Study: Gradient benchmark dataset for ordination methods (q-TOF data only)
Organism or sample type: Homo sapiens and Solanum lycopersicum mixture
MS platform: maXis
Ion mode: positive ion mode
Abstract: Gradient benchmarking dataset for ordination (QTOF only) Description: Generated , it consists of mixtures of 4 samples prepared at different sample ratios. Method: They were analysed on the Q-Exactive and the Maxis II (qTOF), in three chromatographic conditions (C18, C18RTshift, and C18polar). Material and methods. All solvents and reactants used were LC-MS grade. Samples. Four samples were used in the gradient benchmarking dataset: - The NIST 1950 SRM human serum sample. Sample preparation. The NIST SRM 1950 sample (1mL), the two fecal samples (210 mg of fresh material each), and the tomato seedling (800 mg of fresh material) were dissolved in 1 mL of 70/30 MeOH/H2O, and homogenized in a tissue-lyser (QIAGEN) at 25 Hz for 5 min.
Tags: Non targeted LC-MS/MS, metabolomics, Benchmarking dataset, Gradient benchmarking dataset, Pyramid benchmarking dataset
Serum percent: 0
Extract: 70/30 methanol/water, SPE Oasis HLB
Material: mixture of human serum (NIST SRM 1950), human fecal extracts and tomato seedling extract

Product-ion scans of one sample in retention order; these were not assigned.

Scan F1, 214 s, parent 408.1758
206.0842 10, 207.0905 3, 234.0782 2, 235.0862 3, 263.0815 100, 264.0851 19, 281.0939 28, 282.0964 4, 291.0763 4, 309.0876 19, 310.0880 2

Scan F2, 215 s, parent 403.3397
98.0954 3, 135.1147 3, 143.0884 2, 147.1170 4, 159.1186 4, 161.1287 2, 190.1239 2, 213.1602 2, 241.1973 2, 253.1914 2, 255.2101 3, 339.2161 3, 385.3089 3, 400.3579 58, 401.3603 100

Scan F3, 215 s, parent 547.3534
255.1494 38, 256.1527 6, 271.1443 2, 362.2229 3, 422.2435 100, 423.2468 29, 424.2490 4

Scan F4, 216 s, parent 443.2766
99.0552 12, 108.0447 25, 121.1005 9, 137.0709 100, 145.0977 10, 159.1140 12, 163.0769 11, 165.0936 29, 172.0612 12, 187.1505 12, 189.0921 19, 189.1231 11, 203.1079 19, 204.1045 10, 227.1445 9, 270.1158 28, 283.1669 20, 285.1276 10, 287.1404 36, 288.1150 10, 319.1921 17, 426.2271 22

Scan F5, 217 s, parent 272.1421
95.0847 4, 115.0544 39, 131.0808 3, 135.0412 33, 136.0448 6, 136.0726 5, 137.0828 7, 143.0490 31, 144.0518 6, 145.0567 3, 146.0673 5, 147.1145 5, 159.0437 5, 159.1161 7, 171.0448 26, 172.0484 8, 173.0574 22, 177.0446 4, 201.0548 100, 202.0585 13, 256.2610 3, 268.1017 4

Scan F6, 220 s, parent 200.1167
80.0497 2, 106.0655 12, 107.0715 12, 108.0442 14, 109.0512 100, 110.0546 10, 145.0623 2, 155.0845 4, 167.0721 5, 168.0578 3, 168.0759 2, 170.0958 3, 183.0726 3, 185.0818 11

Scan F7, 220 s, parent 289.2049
121.0899 6, 199.0874 45, 213.1026 49, 214.1116 20, 215.1106 7, 215.1530 10, 216.1350 7, 227.1198 15, 228.1259 66, 229.1304 23, 230.1412 6, 231.1460 18, 241.1395 8, 242.1454 11, 243.1489 100, 244.1552 15, 245.1318 7, 257.1670 48, 258.1717 61, 259.1465 28, 259.1696 18, 274.1618 7

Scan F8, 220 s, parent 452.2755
105.0683 11, 123.1167 10, 130.0679 8, 132.0806 7, 145.0494 6, 149.0935 7, 159.1187 9, 160.0761 100, 168.1029 9, 171.1176 6, 179.1410 6, 180.1025 9, 185.1346 6, 199.1522 8, 213.1643 9, 216.1803 8, 253.1962 19, 271.2076 6, 281.2263 18, 293.1809 6, 381.3183 9, 399.3277 7

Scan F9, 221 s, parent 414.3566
93.0680 8, 107.0852 8, 114.0893 9, 126.1266 17, 133.1016 9, 145.1002 9, 147.1135 12, 149.1326 12, 159.1118 11, 161.0953 9, 161.1322 89, 162.1337 9, 213.1637 10, 253.1949 21, 255.2117 65, 271.2050 100, 272.2091 24, 273.2203 44, 274.0435 11, 396.3271 96, 397.3297 22, 398.3400 44

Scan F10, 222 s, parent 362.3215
91.0534 44, 93.0744 4, 121.0877 4, 171.1136 5, 176.1397 3, 220.1112 3, 241.1796 3, 270.2435 100, 271.2516 12, 273.1203 3, 275.1521 4, 281.2295 4, 291.2769 6, 319.1795 3, 337.2082 4

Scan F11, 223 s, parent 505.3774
241.1714 5, 255.1853 100, 256.1917 88, 257.1974 15, 378.2544 4, 379.2571 3, 380.2731 9, 381.2766 14, 382.2792 6, 503.3386 6, 503.3730 4

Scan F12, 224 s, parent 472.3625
109.0985 7, 147.1157 7, 149.0952 19, 149.1305 10, 159.1172 13, 161.1322 55, 163.1386 11, 165.0889 7, 173.1300 7, 189.1662 7, 193.1224 7, 201.1642 9, 203.1432 7, 271.2064 100, 272.2043 21, 273.2165 9, 383.2939 20, 394.3151 14, 412.3217 65, 413.3258 15, 414.3231 8, 454.3338 11

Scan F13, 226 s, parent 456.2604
105.0692 11, 109.0645 10, 133.1011 18, 135.0800 12, 135.1109 10, 147.0811 45, 149.0971 40, 151.1163 10, 159.0831 21, 161.0959 22, 161.1341 10, 165.0913 25, 175.1136 11, 175.1475 14, 187.1115 24, 188.1198 10, 189.1282 11, 257.1871 10, 285.1879 23, 286.1868 16, 303.1941 100, 304.1998 19

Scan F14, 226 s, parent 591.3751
130.0846 8, 144.1071 12, 145.0511 10, 166.0828 19, 168.0988 7, 180.1019 100, 204.1086 10, 238.1086 7, 243.1189 9, 301.1613 15, 303.1699 24, 331.1690 11, 384.1697 8, 388.2321 9, 450.2028 7, 464.1335 75, 465.1411 27, 465.2240 10, 470.2675 8, 516.2184 8, 563.2744 9, 589.3013 8

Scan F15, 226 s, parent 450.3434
107.0855 21, 121.1020 25, 133.0979 22, 147.1148 25, 149.1328 18, 158.0822 31, 161.1323 31, 163.1114 23, 175.1478 31, 177.1272 21, 189.1638 21, 201.1642 77, 211.1476 30, 213.1641 18, 215.1790 42, 254.2007 17, 321.2564 67, 322.2608 16, 339.2683 97, 340.2700 22, 414.3004 100, 415.3039 23

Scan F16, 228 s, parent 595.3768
124.0761 3, 126.0913 2, 166.0877 2, 180.1019 100, 181.1047 12, 303.1699 20, 304.1737 2, 345.1832 4, 470.2666 7, 471.2697 2

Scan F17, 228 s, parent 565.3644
122.0943 17, 148.0741 9, 150.0897 19, 166.0882 13, 179.0688 11, 180.1033 100, 181.1030 19, 245.1684 11, 247.1754 9, 256.1324 8, 261.1640 12, 273.1629 26, 275.1750 22, 291.1720 88, 292.1707 18, 293.1907 10, 301.1510 10, 309.1852 8, 420.2252 17, 421.2369 23, 563.2490 11, 563.3845 18

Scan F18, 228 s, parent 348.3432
91.0280 4, 91.0527 33, 92.0574 6, 96.0504 5, 99.0420 4, 105.0708 7, 119.0840 25, 120.0896 6, 194.0869 4, 221.0929 6, 228.2286 7, 230.9985 4, 244.2090 4, 256.2639 100, 257.2656 7, 257.2887 7, 304.2645 4, 346.2722 4

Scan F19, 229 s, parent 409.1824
145.0756 29, 147.1191 33, 149.0925 56, 149.1336 32, 151.0741 31, 155.0669 33, 159.0777 35, 159.1147 39, 161.1299 49, 169.0998 29, 176.9697 28, 203.1781 29, 215.1798 39, 242.0708 37, 255.2094 32, 256.2104 38, 271.2225 74, 289.1018 100, 308.1327 31, 339.2173 41, 340.2096 35, 362.3040 46

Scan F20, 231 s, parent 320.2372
95.0491 6, 98.0608 12, 111.0424 6, 123.0427 100, 137.0583 6, 163.0749 10, 165.0612 5, 180.1002 11, 195.0761 6, 210.1865 15, 224.0602 5, 249.1531 5, 256.2573 6, 277.0961 7

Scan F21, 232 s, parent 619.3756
148.0727 12, 180.1012 7, 202.0842 65, 203.0878 7, 289.9429 3, 291.9397 3, 315.1683 100, 316.1718 19, 327.1688 27, 328.1725 6, 331.9552 7, 351.9626 5, 393.9715 13, 413.9777 9, 415.9728 9, 455.9883 12, 457.9839 4, 475.9949 14, 477.9895 23, 540.0071 64, 541.0119 3, 558.0176 21

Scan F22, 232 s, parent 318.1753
81.0715 4, 91.0447 3, 111.0443 3, 121.0844 10, 123.0412 4, 126.0899 5, 136.1076 5, 162.0890 6, 165.1391 3, 180.1013 100, 181.1065 17, 182.1100 4, 204.0328 3, 204.0949 4, 206.0487 26, 207.0536 5, 224.0602 23, 240.0567 5, 242.0689 60, 243.0774 7, 246.0643 4, 258.0708 4

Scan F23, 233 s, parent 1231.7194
155.0694 4, 213.1140 2, 349.1426 4, 367.1537 11, 368.1564 2, 385.1481 3, 456.2167 12, 457.2220 2, 466.2359 3, 510.2279 44, 511.2324 13, 633.2962 3, 635.3113 100, 636.3154 30, 637.3148 6, 651.2864 2, 939.4905 2

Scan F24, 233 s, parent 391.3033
105.0692 12, 107.0844 16, 119.0839 17, 121.0999 16, 133.0998 17, 135.1165 12, 145.0999 18, 147.1161 29, 159.1156 23, 161.1330 25, 173.1314 13, 187.1471 17, 199.1495 20, 201.1630 22, 213.1633 22, 215.1798 100, 216.1832 18, 309.2578 23, 327.2692 44, 328.2726 12, 337.2519 12, 355.2624 27

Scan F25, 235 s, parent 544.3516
136.0377 11, 162.1130 41, 175.0751 11, 178.0878 20, 180.1040 29, 185.1348 14, 209.1310 13, 213.1654 19, 227.1434 35, 227.1830 19, 229.1556 17, 236.0927 56, 253.1934 11, 255.1528 23, 284.1278 12, 295.2411 14, 319.2435 36, 320.2464 10, 337.2526 72, 338.2553 19, 490.2981 100, 491.2962 26

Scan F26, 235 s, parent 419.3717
107.0854 7, 121.1018 8, 126.0908 6, 130.0646 100, 131.0720 11, 133.1010 13, 135.1164 11, 145.0989 8, 147.1138 9, 159.1137 8, 161.1314 14, 163.1484 8, 187.1471 10, 201.1626 10, 215.1793 10, 229.1336 35, 255.2103 10, 263.0842 18, 289.1541 53, 290.1620 11, 301.1529 29, 383.2930 7

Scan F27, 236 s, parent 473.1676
119.0876 29, 144.0919 33, 145.1010 41, 147.1187 50, 149.0902 31, 161.1339 41, 162.1360 28, 165.0907 35, 173.1348 45, 175.1469 47, 177.1640 48, 178.1654 27, 183.1183 38, 185.1335 29, 189.1661 51, 191.1785 40, 201.1678 72, 205.1625 100, 217.1623 35, 219.1405 32, 361.1334 49, 362.1285 28

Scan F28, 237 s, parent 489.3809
119.0839 14, 133.1009 12, 135.1174 13, 145.1010 14, 159.1161 16, 161.1324 17, 163.1117 17, 163.1483 12, 175.1467 15, 177.1637 32, 187.1470 43, 189.1627 65, 191.1780 14, 201.1636 64, 203.1814 16, 205.1586 100, 206.1633 13, 207.1739 13, 219.1753 42, 407.3307 48, 408.3346 13, 425.3396 15

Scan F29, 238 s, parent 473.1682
109.1048 23, 121.1012 21, 133.1022 29, 145.1016 40, 147.1176 23, 159.1154 23, 161.1314 45, 173.1310 22, 175.1466 24, 177.1641 55, 187.1502 35, 189.1653 61, 191.1048 24, 191.1785 25, 197.1317 28, 201.1660 73, 203.1791 30, 205.1584 100, 219.1770 32, 361.1343 39, 407.3317 23, 471.3113 24

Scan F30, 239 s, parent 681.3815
119.0884 3, 174.1346 2, 180.1037 2, 243.0869 31, 244.0896 9, 256.1215 2, 290.1633 2, 291.1487 3, 303.1930 3, 326.1920 3, 377.1448 21, 378.1526 100, 379.1538 15, 380.1547 3, 409.2546 3, 438.2969 2, 538.2701 2, 562.2524 3, 563.2542 8, 564.2741 5, 622.0363 2, 663.4346 2

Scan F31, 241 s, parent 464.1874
107.0860 15, 145.1007 16, 151.0758 31, 161.1061 14, 175.1182 12, 191.1056 16, 201.0782 13, 246.1398 12, 254.1136 16, 255.1161 25, 256.1244 31, 257.1328 31, 258.1415 18, 268.1256 18, 270.1399 100, 271.1467 43, 282.1396 41, 296.1563 44, 297.1631 40, 298.1306 13, 298.1640 15, 386.1873 26

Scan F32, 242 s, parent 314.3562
109.1024 8, 161.0945 9, 168.0753 13, 174.1848 34, 175.1927 11, 184.2052 11, 186.2240 100, 187.2300 15, 212.1152 11, 312.2281 15

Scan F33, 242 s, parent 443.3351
123.0818 8, 143.0871 9, 147.0758 6, 149.0969 9, 151.0742 100, 152.0781 18, 159.1148 6, 161.0973 7, 173.0987 11, 177.0903 13, 189.1264 9, 191.1074 39, 205.1286 14, 207.0611 6, 215.1418 8, 227.1449 6, 241.1970 8, 253.1933 7, 269.2383 6, 271.2256 8, 441.2471 9, 441.3139 7

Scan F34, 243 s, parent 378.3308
95.0581 6, 122.0848 2, 240.2677 3, 252.2619 2, 305.2967 100, 306.2976 19, 307.3050 2, 315.2787 2, 317.3009 3, 332.2704 2, 332.3073 36, 333.3104 12, 334.3221 13, 335.3251 4, 343.2707 3, 376.3173 2

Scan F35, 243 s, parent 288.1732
119.0866 2, 135.0437 100, 136.0474 8, 138.0909 26, 139.0934 7, 147.1138 2, 153.1144 2, 161.0613 3

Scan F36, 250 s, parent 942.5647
171.1132 20, 176.0374 11, 183.1481 10, 187.1063 10, 203.1404 13, 242.1516 17, 290.0804 47, 313.1881 16, 359.1395 20, 387.1375 77, 388.1382 16, 412.2584 13, 472.2184 20, 483.1994 10, 500.2168 100, 501.2195 24, 502.2158 13, 511.3434 10, 613.2952 45, 614.3100 20, 615.3025 10, 753.3538 13

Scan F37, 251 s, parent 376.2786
95.0842 12, 107.0843 12, 119.0840 13, 121.0994 18, 133.1000 14, 135.1168 23, 147.1166 31, 149.1311 17, 161.1320 25, 175.1493 20, 187.1469 16, 201.1645 18, 208.1443 19, 209.1283 64, 215.1817 21, 218.1304 30, 275.1752 43, 292.2011 87, 293.1866 54, 302.1866 100, 303.1892 20, 357.2776 25

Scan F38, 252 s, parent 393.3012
107.0837 2, 119.0882 3, 123.0436 3, 133.0999 5, 147.1167 2, 167.0351 2, 171.1157 2, 183.1278 3, 187.1474 5, 201.1366 2, 208.1465 3, 209.1292 9, 218.1309 6, 227.1823 3, 275.1780 5, 292.2050 11, 293.1862 8, 302.1853 24, 303.1909 4, 337.2587 2, 376.2593 100, 377.2625 16

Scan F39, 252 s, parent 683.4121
117.0685 5, 122.1430 4, 123.1079 5, 149.0425 4, 243.0865 8, 275.1787 6, 286.0699 4, 303.1263 4, 312.0761 6, 377.1394 6, 378.1512 21, 379.1385 6, 398.2414 100, 399.2458 20, 400.2469 5, 413.1953 5, 415.2946 5, 564.2709 7, 681.4430 6, 683.4052 7

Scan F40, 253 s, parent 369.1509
89.0367 2, 117.0330 13, 136.0524 10, 137.0575 4, 145.0280 76, 146.0321 6, 149.0590 10, 151.0726 6, 161.0597 16, 177.0542 100, 178.0576 9, 219.0641 5, 221.0606 7, 225.0927 7, 238.0625 4, 253.0845 20, 254.0875 4, 285.1107 13, 286.1161 2, 350.3175 3

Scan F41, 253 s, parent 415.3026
107.0848 33, 109.1002 40, 119.0834 29, 121.1015 47, 133.1023 31, 135.1159 95, 147.1167 57, 149.1331 32, 161.1327 47, 173.1348 25, 175.1504 33, 187.1479 32, 199.1467 23, 201.1624 25, 209.1527 33, 215.1787 50, 221.1534 23, 255.2119 50, 261.1849 42, 321.2579 27, 357.2800 100, 358.2757 27

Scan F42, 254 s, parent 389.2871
133.1013 19, 145.1008 21, 147.1166 23, 159.1176 33, 161.1315 17, 173.1309 23, 185.1351 19, 199.1483 15, 211.1474 17, 213.1628 15, 215.1433 18, 215.1790 100, 216.1823 16, 225.1647 23, 229.1572 15, 231.1682 13, 243.1722 20, 307.2398 14, 325.2523 71, 326.2574 22, 335.2399 23, 353.2483 31

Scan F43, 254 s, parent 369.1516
117.0327 11, 134.0362 5, 136.0531 5, 137.0606 6, 145.0285 48, 146.0303 12, 161.0582 22, 162.0650 4, 175.0757 7, 177.0551 100, 178.0583 10, 213.0551 4, 215.1424 4, 215.1791 6, 219.0635 4, 225.0905 12, 253.0857 25, 254.0818 5, 280.3013 5, 285.1123 19, 286.1180 5, 350.3206 4

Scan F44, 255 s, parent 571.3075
103.0368 3, 109.0579 3, 112.0760 4, 123.0771 3, 135.0370 5, 145.0593 10, 155.0716 7, 176.1048 5, 199.0848 4, 201.0560 62, 202.0619 9, 231.1106 4, 237.1645 3, 247.9781 3, 286.1437 100, 287.1447 22, 306.2061 3, 308.2982 5, 311.1435 3, 373.2665 3, 448.2180 4, 513.3561 3

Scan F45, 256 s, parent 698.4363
209.1933 3, 287.2079 3, 308.1268 64, 309.1282 14, 413.2663 100, 414.2686 27, 415.2779 4, 431.2790 3

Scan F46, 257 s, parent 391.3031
107.0848 8, 133.1006 10, 145.1008 57, 147.1161 16, 149.1322 22, 159.1168 15, 161.1325 11, 185.1326 9, 187.1479 10, 199.1480 30, 201.1639 22, 213.1637 22, 215.1793 24, 227.1440 8, 227.1797 14, 245.1538 9, 309.2581 100, 310.2609 22, 319.2430 9, 337.2531 22, 355.2632 45, 356.2665 10

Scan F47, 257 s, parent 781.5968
145.1003 4, 149.1323 2, 215.1805 4, 245.1537 3, 255.1756 2, 259.1705 2, 309.2580 73, 310.2611 17, 311.2658 2, 319.2423 4, 327.2673 4, 337.2530 23, 338.2560 6, 355.2634 100, 356.2670 27, 357.2705 3, 373.2737 100, 374.2773 25, 375.2805 4, 391.2841 33, 392.2885 9

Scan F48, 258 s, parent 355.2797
105.0663 13, 107.0867 22, 108.0895 12, 119.0845 21, 121.1004 13, 131.0850 18, 133.1021 19, 135.1155 12, 145.1006 100, 146.1042 12, 147.1178 36, 149.1318 40, 159.1133 17, 173.1317 14, 199.1487 57, 201.1640 23, 213.1614 30, 215.1798 17, 245.1536 13, 309.2579 98, 310.2621 20, 337.2492 12

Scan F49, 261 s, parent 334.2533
86.0725 7, 86.0925 34, 93.0650 10, 112.0741 21, 123.0428 100, 124.0412 7, 126.0901 7, 133.1131 7, 149.0610 6, 163.0742 8, 206.0955 6, 210.1854 13, 261.2367 7, 278.2455 6

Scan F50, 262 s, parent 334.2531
86.0962 51, 87.0937 5, 107.0500 5, 112.0761 15, 121.0655 3, 123.0437 100, 124.0452 15, 133.1018 3, 135.1209 3, 137.0602 3, 140.1027 3, 142.1255 2, 149.0589 10, 154.1230 7, 156.1377 5, 163.0773 7, 185.0986 2, 210.1831 2, 224.2033 14, 231.1413 2, 249.1495 5, 261.2307 3

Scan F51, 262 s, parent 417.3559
105.0690 20, 107.0841 23, 109.1008 24, 119.0830 18, 135.1165 24, 145.0993 24, 147.1155 29, 149.1326 24, 157.0997 23, 159.1162 27, 161.1314 32, 187.1482 19, 199.1482 19, 201.1642 24, 211.1496 21, 215.1787 100, 216.1815 17, 233.1895 25, 253.1960 18, 273.2227 21, 381.3195 36, 415.3203 48

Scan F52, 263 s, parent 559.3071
112.0748 31, 192.1027 44, 200.0844 11, 201.0534 31, 213.0567 16, 255.2160 12, 273.2227 32, 298.1446 50, 299.1477 17, 307.0974 14, 324.1600 23, 326.1410 38, 333.1094 16, 361.1060 49, 383.2938 22, 389.1030 29, 412.3172 22, 446.1971 39, 447.1983 12, 474.1901 100, 475.1930 38, 500.3730 48

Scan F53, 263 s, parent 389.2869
119.0848 13, 133.1007 17, 145.1004 47, 147.1166 91, 148.1201 12, 157.1007 18, 159.1154 20, 161.1319 20, 185.1324 12, 197.1341 20, 199.1478 42, 201.1632 14, 211.1477 22, 213.1638 43, 215.1808 14, 243.1389 15, 307.2422 34, 325.2522 100, 326.2552 20, 335.2373 27, 353.2464 27, 371.2577 14

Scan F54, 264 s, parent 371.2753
105.0709 15, 119.0818 13, 133.1008 12, 145.1001 47, 147.1165 100, 157.1017 12, 159.1158 18, 161.1323 21, 185.1338 12, 187.1490 11, 197.1318 32, 199.1479 48, 201.1621 13, 209.1349 13, 211.1485 15, 213.1626 25, 243.1387 16, 268.2605 11, 307.2413 20, 325.2513 59, 335.2353 14, 353.2486 16

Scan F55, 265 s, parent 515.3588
109.1025 16, 113.0636 12, 138.1031 12, 165.0928 20, 175.1439 12, 202.0139 13, 205.1481 11, 238.2656 11, 255.2068 15, 272.2362 12, 273.2235 13, 333.2453 18, 351.2518 36, 352.2537 12, 367.2034 11, 428.2211 12, 445.2257 26, 497.3218 100, 498.3269 67, 499.2984 16, 499.3315 18, 513.3434 40

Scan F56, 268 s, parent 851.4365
254.2451 2, 285.2427 21, 286.2468 4, 365.2077 2, 408.2501 5, 426.2631 16, 433.2565 3, 435.2651 2, 437.1935 100, 437.2851 4, 438.1981 27, 439.2013 4

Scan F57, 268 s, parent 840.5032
119.0884 3, 155.0091 5, 198.0558 2, 216.0630 3, 254.2467 4, 270.1277 2, 285.2426 100, 286.2427 15, 365.2054 4, 387.1830 4, 405.2008 14, 406.2006 5, 408.2535 10, 409.2516 4, 426.2606 22, 427.2686 6, 433.2542 3, 437.1945 14, 448.2447 15, 449.2491 5, 550.3124 3, 622.0262 2

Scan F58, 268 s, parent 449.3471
119.0858 5, 120.9643 7, 151.0750 5, 177.0931 5, 189.1617 4, 195.0037 24, 201.1677 5, 213.1651 3, 269.1906 4, 271.2056 3, 273.2245 4, 285.2446 55, 286.2447 14, 287.1961 6, 287.2475 4, 325.2328 8, 387.1880 11, 388.1924 4, 405.2026 100, 406.2037 18, 407.2066 4, 421.1716 5

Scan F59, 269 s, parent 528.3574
109.0997 53, 121.0966 22, 133.1022 22, 147.1177 45, 149.1313 35, 154.0498 40, 161.1326 33, 175.1470 27, 177.1272 24, 187.1460 30, 201.1624 37, 211.1480 42, 215.1777 55, 218.0808 37, 229.1557 25, 229.1944 27, 236.0918 100, 243.1778 24, 321.2547 34, 339.2654 53, 492.3111 100, 493.3174 28

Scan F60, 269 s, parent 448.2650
120.9641 9, 133.0973 6, 135.0819 6, 145.0975 7, 150.1010 5, 175.1130 5, 175.1476 6, 195.0025 24, 195.1117 6, 215.1794 6, 224.1462 5, 269.1936 6, 275.1654 5, 285.2423 61, 286.2346 7, 325.2322 8, 355.2658 6, 387.1904 16, 403.1509 5, 405.2013 100, 406.2048 13, 421.1613 9
